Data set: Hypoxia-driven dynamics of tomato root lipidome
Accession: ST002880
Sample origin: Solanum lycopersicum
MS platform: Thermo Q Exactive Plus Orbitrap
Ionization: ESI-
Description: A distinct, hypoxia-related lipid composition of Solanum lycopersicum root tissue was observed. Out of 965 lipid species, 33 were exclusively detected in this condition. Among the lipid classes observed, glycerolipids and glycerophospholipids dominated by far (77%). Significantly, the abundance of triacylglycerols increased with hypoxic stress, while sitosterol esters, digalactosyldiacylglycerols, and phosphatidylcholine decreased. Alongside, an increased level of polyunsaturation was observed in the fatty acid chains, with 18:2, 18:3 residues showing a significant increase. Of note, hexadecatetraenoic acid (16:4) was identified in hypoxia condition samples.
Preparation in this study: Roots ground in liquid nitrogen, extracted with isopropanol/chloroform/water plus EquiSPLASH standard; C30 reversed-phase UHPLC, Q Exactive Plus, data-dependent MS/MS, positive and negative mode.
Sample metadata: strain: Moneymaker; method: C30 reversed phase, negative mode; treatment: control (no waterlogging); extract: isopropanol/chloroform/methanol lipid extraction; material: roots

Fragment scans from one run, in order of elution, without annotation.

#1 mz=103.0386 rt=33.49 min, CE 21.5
57.0331,999;
59.0486,300;
73.9139,73;
103.0386,222

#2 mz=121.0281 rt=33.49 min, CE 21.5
70.2471,221;
70.2512,61;
97.2653,41;
99.2375,30;
118.2464,32;
121.0281,999

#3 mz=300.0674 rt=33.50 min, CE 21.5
68.9942,53;
112.9841,999;
187.9408,96;
211.9387,101;
231.9305,84;
243.9280,68;
255.9290,182;
263.8896,72

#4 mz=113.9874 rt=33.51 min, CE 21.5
57.0330,32;
59.0487,43;
68.9942,999;
69.9975,784;
97.9296,36;
113.9876,166

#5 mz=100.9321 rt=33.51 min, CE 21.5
91.0556,17;
100.9320,999

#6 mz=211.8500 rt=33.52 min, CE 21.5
118.9227,119;
176.8799,29;
179.8582,999;
180.8583,384;
211.8486,195

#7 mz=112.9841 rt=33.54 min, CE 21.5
59.0486,22;
68.9942,999;
112.9841,100

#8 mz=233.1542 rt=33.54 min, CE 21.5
112.9842,75;
138.9986,271;
157.8842,64;
158.8823,26;
158.8927,62;
159.8928,57;
188.9417,64;
200.9392,264;
201.9399,242;
233.1543,999

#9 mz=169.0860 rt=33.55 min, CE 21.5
71.0484,77;
88.0721,50;
125.0595,68;
125.0957,999;
152.0295,48;
169.0858,401

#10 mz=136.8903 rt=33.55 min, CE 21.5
71.0721,108;
77.9223,25;
93.0331,95;
93.0442,87;
96.0452,25;
136.8904,999

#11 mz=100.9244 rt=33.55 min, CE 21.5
60.0485,26;
100.9244,999

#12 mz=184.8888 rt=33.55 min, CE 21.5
67.9116,69;
140.8985,659;
141.0908,439;
156.8938,999;
184.8888,233

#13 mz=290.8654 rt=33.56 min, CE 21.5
164.8879,92;
258.8755,999;
290.8645,43

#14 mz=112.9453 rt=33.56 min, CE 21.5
68.9942,999

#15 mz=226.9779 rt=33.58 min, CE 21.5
68.9942,76;
112.9841,999

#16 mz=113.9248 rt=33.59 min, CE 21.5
57.0328,33;
59.0486,55;
68.9942,999;
69.9975,784;
97.9298,38;
113.9248,245

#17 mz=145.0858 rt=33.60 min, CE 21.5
83.0488,92;
99.0798,26;
99.9242,43;
100.9321,376;
101.0592,73;
101.9322,53;
115.9192,999;
116.9193,79;
116.9267,37;
145.0856,70

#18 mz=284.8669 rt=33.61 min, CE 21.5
112.9841,160;
158.8893,90;
252.8768,999;
284.8671,36

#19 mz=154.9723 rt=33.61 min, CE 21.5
58.9899,105;
60.9856,270;
68.9942,166;
111.0799,32;
112.9841,999;
154.9725,31

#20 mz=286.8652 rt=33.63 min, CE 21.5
70.9650,122;
70.9687,42;
112.9838,45;
160.8882,81;
254.8751,999;
266.2363,22;
286.8659,32

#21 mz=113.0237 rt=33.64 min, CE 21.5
68.9942,999

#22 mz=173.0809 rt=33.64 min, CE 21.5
78.9531,68;
111.0801,553;
112.9839,164;
129.8779,93;
156.8932,63;
170.0654,56;
173.0808,999

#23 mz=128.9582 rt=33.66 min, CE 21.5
66.0380,440;
83.0683,412;
85.0279,999

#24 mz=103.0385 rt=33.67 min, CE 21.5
57.0331,999;
59.0485,256;
103.0384,238

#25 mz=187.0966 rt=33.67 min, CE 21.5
84.0558,31;
99.9241,53;
125.0957,417;
128.0424,29;
142.8967,129;
143.8978,170;
158.8918,278;
159.8927,326;
187.0967,999

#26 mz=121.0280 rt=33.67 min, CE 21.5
70.9289,177;
94.0285,54;
121.0280,999

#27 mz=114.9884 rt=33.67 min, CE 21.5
57.9779,54;
68.9942,999;
97.9296,147;
99.9243,711

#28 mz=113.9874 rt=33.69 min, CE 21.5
57.0330,38;
59.0485,58;
68.9942,999;
69.9975,863;
97.9299,37;
113.9875,161

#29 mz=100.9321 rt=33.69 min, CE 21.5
84.0842,16;
100.9319,999

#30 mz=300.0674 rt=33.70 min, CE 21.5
68.9943,64;
99.8792,49;
112.9841,999;
187.9413,188;
211.9382,98;
231.1347,46;
231.9315,122;
243.9287,83;
255.9290,210;
263.8882,102

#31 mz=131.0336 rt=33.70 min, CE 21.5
87.0436,999;
94.0566,313;
99.9245,447;
113.9248,885;
131.0337,663

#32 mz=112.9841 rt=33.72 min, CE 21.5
59.0487,21;
68.9942,999;
112.9841,105

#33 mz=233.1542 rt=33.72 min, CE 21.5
70.9241,107;
112.9843,81;
138.9987,261;
157.8840,59;
158.8833,34;
159.8932,88;
188.9418,63;
200.9392,261;
201.9402,263;
233.1542,999

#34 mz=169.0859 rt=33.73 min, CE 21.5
71.0486,70;
125.0599,67;
125.0957,999;
169.0857,310

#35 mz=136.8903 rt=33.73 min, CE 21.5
57.0467,23;
93.0329,122;
93.0443,109;
136.8904,999

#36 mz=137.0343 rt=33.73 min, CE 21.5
93.0330,999;
93.0442,776;
112.9835,230;
137.0338,557

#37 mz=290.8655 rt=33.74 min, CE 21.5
164.8876,106;
258.8754,999;
290.8655,32

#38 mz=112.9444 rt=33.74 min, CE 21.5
68.9942,999

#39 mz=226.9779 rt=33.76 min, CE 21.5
68.9941,75;
112.9841,999

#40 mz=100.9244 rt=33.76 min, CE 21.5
71.0852,145;
71.0895,85;
100.9244,999

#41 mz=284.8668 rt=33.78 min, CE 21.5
112.9840,128;
158.8897,96;
252.8767,999;
252.9154,20;
284.8665,27

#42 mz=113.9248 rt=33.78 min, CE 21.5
57.0329,42;
59.0486,66;
68.9942,999;
69.9975,914;
71.0719,102;
81.9566,22;
97.9297,35;
113.9248,247

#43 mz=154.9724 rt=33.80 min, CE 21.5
58.9899,89;
60.9855,249;
68.9942,179;
71.0200,68;
111.0437,26;
111.0801,24;
112.9841,999

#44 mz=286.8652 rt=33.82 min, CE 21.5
94.0952,23;
112.9839,39;
160.8879,96;
231.8830,21;
254.8751,999

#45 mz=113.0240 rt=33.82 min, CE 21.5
68.9942,999

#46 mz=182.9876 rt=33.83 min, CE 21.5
61.9204,47;
68.9943,109;
112.9841,999;
139.0755,48;
139.1124,59;
168.9993,57;
182.9885,66

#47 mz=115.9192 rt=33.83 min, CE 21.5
99.9242,143;
115.9192,999

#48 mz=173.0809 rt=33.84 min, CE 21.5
53.0003,50;
59.0123,60;
71.0555,304;
78.9530,94;
107.9623,50;
111.0803,653;
112.9842,115;
155.8853,59;
173.0808,999

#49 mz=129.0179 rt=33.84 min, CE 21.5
52.2023,279;
63.1483,315;
63.6655,327;
71.2312,601;
71.2354,999;
71.2386,379;
77.4994,275;
85.0278,324;
95.8955,342;
123.7309,322

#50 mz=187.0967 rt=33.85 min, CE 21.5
85.8918,27;
93.9322,29;
99.9243,38;
115.9188,43;
125.0957,482;
142.8970,132;
143.8975,199;
158.8921,279;
159.8925,454;
187.0967,999

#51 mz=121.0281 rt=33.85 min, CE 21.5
60.9456,27;
68.0509,28;
100.8546,28;
121.0281,999

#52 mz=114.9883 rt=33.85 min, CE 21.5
68.9942,999;
97.9300,78;
99.9242,780;
114.9885,129

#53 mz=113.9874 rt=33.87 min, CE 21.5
57.0330,22;
59.0486,51;
68.9942,999;
69.9976,822;
97.9297,28;
113.9874,196

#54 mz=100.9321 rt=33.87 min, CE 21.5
99.9243,343;
100.9245,534;
100.9321,999;
100.9445,792

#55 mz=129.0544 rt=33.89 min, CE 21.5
61.9867,463;
85.0280,999;
105.0350,480;
129.0545,783

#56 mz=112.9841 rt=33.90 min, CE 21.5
68.9942,999;
112.9841,90

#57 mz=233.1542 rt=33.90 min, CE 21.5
112.9839,80;
138.9986,256;
157.8840,62;
158.8829,25;
158.8921,60;
159.8930,78;
188.9426,47;
200.9389,300;
201.9399,263;
233.1542,999

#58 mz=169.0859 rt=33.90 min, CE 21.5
71.0486,92;
83.0484,74;
123.0805,58;
125.0588,62;
125.0957,999;
130.9442,60;
132.9018,57;
169.0858,348

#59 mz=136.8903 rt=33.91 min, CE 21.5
62.9532,29;
93.0332,134;
93.0441,107;
136.8904,999

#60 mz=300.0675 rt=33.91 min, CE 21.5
68.9941,56;
112.9841,999;
133.8748,43;
159.8668,47;
187.9415,110;
211.9402,83;
231.9312,122;
243.9287,74;
255.9290,188;
263.8904,49

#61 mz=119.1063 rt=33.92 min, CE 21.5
61.9866,685;
67.0953,357;
100.9243,999;
101.9228,539

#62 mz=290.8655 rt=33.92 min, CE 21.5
164.8876,79;
258.8755,999;
290.8660,22

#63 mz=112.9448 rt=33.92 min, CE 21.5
59.0487,21;
68.9942,999

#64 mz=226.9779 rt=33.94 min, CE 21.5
68.9942,75;
69.9705,21;
112.9841,999

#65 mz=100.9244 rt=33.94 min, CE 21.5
57.0794,26;
58.9525,30;
100.9244,999

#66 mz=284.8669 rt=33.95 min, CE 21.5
112.9840,156;
158.8889,87;
252.8768,999;
284.8689,26

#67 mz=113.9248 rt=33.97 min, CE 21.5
57.0329,53;
59.0485,73;
68.9942,999;
69.9975,834;
71.0360,102;
97.9299,36;
113.9248,239

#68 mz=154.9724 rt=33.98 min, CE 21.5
58.9900,103;
60.9855,244;
68.9942,157;
101.0371,25;
111.0438,31;
111.0801,39;
112.9841,999

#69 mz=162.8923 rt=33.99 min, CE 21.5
57.0756,23;
69.9288,20;
71.0691,46;
71.0732,92;
101.9226,24;
118.9908,40;
119.0484,26;
162.8924,999

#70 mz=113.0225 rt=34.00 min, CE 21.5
68.9942,999

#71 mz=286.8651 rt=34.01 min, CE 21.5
112.9840,58;
160.8877,92;
254.8749,999;
255.8757,31

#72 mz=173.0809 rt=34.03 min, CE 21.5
70.8919,330;
78.9530,79;
111.0801,506;
112.9843,137;
156.8935,51;
173.0808,999

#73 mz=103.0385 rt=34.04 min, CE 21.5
57.0330,999;
59.0487,266;
103.0383,188

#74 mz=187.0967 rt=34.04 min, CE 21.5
70.9280,120;
70.9324,50;
99.9242,54;
125.0958,429;
126.0989,32;
142.8969,182;
143.8974,219;
158.8920,231;
159.8929,344;
187.0967,999

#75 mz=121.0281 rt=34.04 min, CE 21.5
56.9377,31;
70.4991,262;
83.6342,30;
121.0280,999

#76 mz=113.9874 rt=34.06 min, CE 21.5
57.0330,38;
59.0486,47;
62.9754,20;
68.9942,999;
69.9975,811;
97.9296,34;
113.9874,186

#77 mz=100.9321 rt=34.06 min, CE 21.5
69.9208,18;
100.9320,999

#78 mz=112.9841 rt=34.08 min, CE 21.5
59.0487,22;
68.9942,999;
112.9841,101

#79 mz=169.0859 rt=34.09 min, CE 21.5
71.0486,69;
125.0958,999;
169.0856,286

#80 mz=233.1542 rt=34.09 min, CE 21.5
112.9840,77;
138.9987,250;
157.8838,72;
158.8829,34;
158.8927,56;
159.8926,103;
188.9419,54;
200.9393,271;
201.9402,287;
233.1542,999

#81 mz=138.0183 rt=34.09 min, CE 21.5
96.9588,41;
108.0201,98;
138.0183,999

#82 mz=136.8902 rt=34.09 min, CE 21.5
79.9583,28;
80.1110,24;
93.0329,89;
93.0442,100;
136.8904,999

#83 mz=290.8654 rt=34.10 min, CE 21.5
164.8878,88;
258.8754,999;
290.8649,36

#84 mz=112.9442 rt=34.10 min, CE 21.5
59.0487,22;
68.9942,999

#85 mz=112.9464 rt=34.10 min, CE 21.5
68.9941,999

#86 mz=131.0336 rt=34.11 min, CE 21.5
80.9057,198;
85.0645,438;
87.0435,740;
99.9241,802;
108.9662,201;
113.9249,999;
131.0333,519

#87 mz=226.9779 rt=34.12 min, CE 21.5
68.9942,85;
112.9841,999

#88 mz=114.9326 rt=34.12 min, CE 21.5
68.9942,678;
97.9297,100;
99.9240,319;
114.9326,999

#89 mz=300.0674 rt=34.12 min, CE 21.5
56.0192,48;
68.9942,94;
112.9841,999;
187.9413,127;
211.9383,107;
231.9309,98;
243.9276,50;
255.9287,199;
263.8889,84;
264.8017,47

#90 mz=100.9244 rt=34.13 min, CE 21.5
99.9242,313;
100.9243,541;
100.9319,999;
100.9445,830

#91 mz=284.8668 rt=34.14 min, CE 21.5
112.9841,147;
158.8890,80;
252.8767,999;
284.8669,24

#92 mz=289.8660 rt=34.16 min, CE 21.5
163.8885,107;
257.8761,999;
257.9037,45;
258.8759,32;
289.8672,27

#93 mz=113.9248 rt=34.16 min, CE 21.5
57.0330,23;
59.0486,38;
68.9942,999;
69.9975,880;
71.0359,87;
97.9295,46;
113.9248,255

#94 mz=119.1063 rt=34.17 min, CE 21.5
61.9868,463;
65.0232,221;
76.9037,242;
100.9242,999;
101.9220,259

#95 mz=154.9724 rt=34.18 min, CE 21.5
58.9899,129;
60.9855,274;
68.9942,212;
71.0203,46;
71.0246,60;
111.0440,28;
111.0798,54;
112.9841,999;
154.9728,34

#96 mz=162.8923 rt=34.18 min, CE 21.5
101.9227,38;
118.9913,33;
119.0493,31;
135.9224,19;
162.8924,999

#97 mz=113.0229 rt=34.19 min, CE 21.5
68.9942,999

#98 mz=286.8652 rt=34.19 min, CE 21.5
112.9840,62;
160.8875,107;
254.8751,999;
286.8659,42

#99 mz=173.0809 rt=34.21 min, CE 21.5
53.9464,57;
59.0123,66;
70.0001,57;
70.0430,55;
72.0428,49;
78.9530,67;
111.0799,559;
112.9843,99;
129.8774,65;
173.0808,999

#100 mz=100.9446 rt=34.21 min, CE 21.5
52.9975,19;
62.0228,21;
67.0097,24;
70.0378,20;
100.9445,999

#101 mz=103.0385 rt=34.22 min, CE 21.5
57.0330,999;
59.0486,213;
70.9291,414;
103.0385,195

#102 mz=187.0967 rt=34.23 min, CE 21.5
99.9243,79;
115.9193,32;
125.0957,435;
142.8970,208;
143.8976,219;
144.9221,32;
158.8919,309;
159.8926,341;
187.0967,999

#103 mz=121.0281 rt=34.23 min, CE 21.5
51.4045,25;
55.8550,27;
59.6279,23;
70.5005,192;
87.7806,23;
121.0280,999

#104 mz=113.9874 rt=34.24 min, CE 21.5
57.0330,30;
59.0486,48;
68.9942,999;
69.9975,903;
97.9299,24;
113.9875,142

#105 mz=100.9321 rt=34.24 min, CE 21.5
80.9825,20;
81.9776,19;
96.8634,20;
100.9320,999

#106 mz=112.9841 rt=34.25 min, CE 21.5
68.9942,999;
112.9841,104

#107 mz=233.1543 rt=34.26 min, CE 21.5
83.0486,22;
112.9839,62;
138.9986,199;
157.8839,68;
158.8924,55;
159.8927,71;
188.9421,35;
200.9392,288;
201.9399,270;
233.1542,999

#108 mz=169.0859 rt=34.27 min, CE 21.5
64.0652,43;
71.0485,77;
72.0483,38;
80.1045,44;
84.0829,40;
123.0807,41;
125.0591,47;
125.0957,999;
145.1069,45;
169.0857,386

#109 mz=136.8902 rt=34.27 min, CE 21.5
52.9923,35;
85.8640,25;
93.0329,119;
93.0443,105;
136.8903,999

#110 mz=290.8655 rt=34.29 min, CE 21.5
164.8879,115;
258.8755,999;
290.8658,36

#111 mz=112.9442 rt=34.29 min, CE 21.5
59.0487,21;
68.9942,999

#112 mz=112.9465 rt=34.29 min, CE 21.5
59.0487,21;
68.9942,999

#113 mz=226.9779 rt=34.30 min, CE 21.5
68.9942,73;
69.9725,21;
112.9841,999

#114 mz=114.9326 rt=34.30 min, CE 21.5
68.9942,718;
82.9433,40;
97.9298,63;
99.9242,363;
114.9326,999

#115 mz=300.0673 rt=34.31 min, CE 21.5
68.9940,46;
112.9841,999;
118.9222,39;
187.9411,123;
211.9389,106;
243.9281,53;
255.9297,206;
286.0751,56

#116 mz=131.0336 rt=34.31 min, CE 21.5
61.9471,220;
87.0436,999;
99.9239,575;
113.9249,802;
131.0334,423

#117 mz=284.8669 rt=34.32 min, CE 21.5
112.9842,159;
158.8894,102;
252.8767,999;
284.8672,38

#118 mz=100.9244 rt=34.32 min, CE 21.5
52.0203,33;
53.8945,33;
100.9244,999
